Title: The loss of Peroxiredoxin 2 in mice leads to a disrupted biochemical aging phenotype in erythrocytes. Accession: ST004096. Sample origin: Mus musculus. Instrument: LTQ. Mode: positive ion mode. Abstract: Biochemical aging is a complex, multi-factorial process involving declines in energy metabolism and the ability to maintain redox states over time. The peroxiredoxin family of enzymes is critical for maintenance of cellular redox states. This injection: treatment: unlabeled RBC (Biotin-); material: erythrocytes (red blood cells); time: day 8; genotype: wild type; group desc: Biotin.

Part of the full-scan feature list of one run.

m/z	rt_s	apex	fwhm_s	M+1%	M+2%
510.0	259	1.4e4	2	-	-
416.2	259	1.2e4	2	-	-
410.0	259	3.2e4	5	-	-
513.1	259	2.0e4	3	40	-
502.5	259	1.3e4	2	-	-
412.4	260	2.2e4	5	-	-
810.3	260	1.8e4	7	-	-
806.4	260	1.7e4	2	-	-
523.1	260	2.3e4	3	52	25
399.3	260	1.3e4	11	-	-
811.0	261	3.9e4	16	-	-
105.1	261	2.0e4	16	-	-
321.2	261	1.4e4	18	-	-
107.2	261	1.6e4	16	-	-
413.0	261	1.6e4	7	-	-
398.1	261	1.3e4	3	-	-
448.1	262	2.3e4	5	-	-
538.1	262	2.1e4	2	-	-
117.2	262	2.0e4	10	-	-
319.3	262	1.4e4	4	-	-
362.1	262	1.2e4	2	-	-
411.4	262	9.3e4	8	-	-
537.3	262	1.1e4	2	-	-
454.0	263	3.3e4	13	-	-
449.2	263	1.1e4	2	-	-
446.0	263	1.2e4	3	-	-
567.1	264	2.8e4	2	-	-
273.1	264	2.6e4	6	-	-
567.7	264	2.4e4	2	58	-
572.0	264	1.6e4	2	19	-
813.0	265	1.2e4	3	39	-
330.6	265	1.2e4	5	-	-
581.5	265	2.0e4	2	59	-
618.2	265	1.8e4	2	35	-
576.0	265	1.2e4	3	42	-
382.2	266	4.1e4	5	-	-
387.3	266	2.6e4	3	-	-
343.2	266	1.8e4	4	-	-
455.0	266	1.5e4	19	-	-
238.1	266	1.4e4	12	-	-
